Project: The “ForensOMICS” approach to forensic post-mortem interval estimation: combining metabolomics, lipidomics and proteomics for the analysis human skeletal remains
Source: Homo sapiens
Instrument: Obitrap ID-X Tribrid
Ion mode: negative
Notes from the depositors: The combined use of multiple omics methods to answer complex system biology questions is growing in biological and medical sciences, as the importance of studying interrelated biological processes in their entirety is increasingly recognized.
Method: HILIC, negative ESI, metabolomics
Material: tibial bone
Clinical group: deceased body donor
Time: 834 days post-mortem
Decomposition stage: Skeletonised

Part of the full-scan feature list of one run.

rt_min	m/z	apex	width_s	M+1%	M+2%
4.15	915.606	3.7e4	2	-	-
4.15	549.367	2.9e4	5	-	-
4.15	1088.897	2.6e4	2	-	-
4.16	1169.686	6.7e4	8	-	-
4.16	985.643	3.6e4	6	65	38
4.17	1011.659	1.3e5	7	62	70
4.17	464.417	3.5e4	7	-	-
4.17	764.533	3.1e4	6	-	-
4.17	1038.678	3.1e4	13	63	-
4.18	1023.692	6.4e4	8	-	-
4.18	441.107	2.6e4	6	-	-
4.18	1053.634	2.4e4	5	-	-
4.19	463.414	8.0e4	10	-	-
4.19	995.672	7.2e4	7	50	-
4.19	368.294	6.8e4	6	22	-
4.19	1052.604	6.5e4	7	-	-
4.19	1039.608	6.3e4	6	-	-
4.19	1103.600	5.0e4	6	59	31
4.19	1170.689	4.7e4	6	54	-
4.19	1014.660	3.5e4	6	-	-
4.19	412.386	3.4e4	10	-	-
4.19	1041.608	2.8e4	7	-	-
4.20	1066.633	4.8e4	9	78	46
4.20	1075.656	2.8e4	7	-	-
4.20	1149.589	2.6e4	4	76	-
4.21	989.606	6.6e4	5	62	-
4.21	382.273	5.0e4	6	30	-
4.21	495.367	3.5e4	5	-	-
4.21	917.170	2.7e4	7	-	-
4.21	610.502	2.5e4	4	-	-
4.21	871.180	2.5e4	4	-	-
4.22	531.487	5.6e4	7	46	-
4.22	1053.606	4.5e4	6	39	-
4.23	1061.629	1.3e5	7	81	27
4.23	793.165	9.6e4	6	78	103
4.23	1151.701	4.1e4	8	69	-
4.23	1040.609	3.1e4	7	-	-
4.23	765.530	2.6e4	16	-	-
4.24	521.419	4.2e4	7	-	-
4.25	707.508	3.3e4	7	-	-
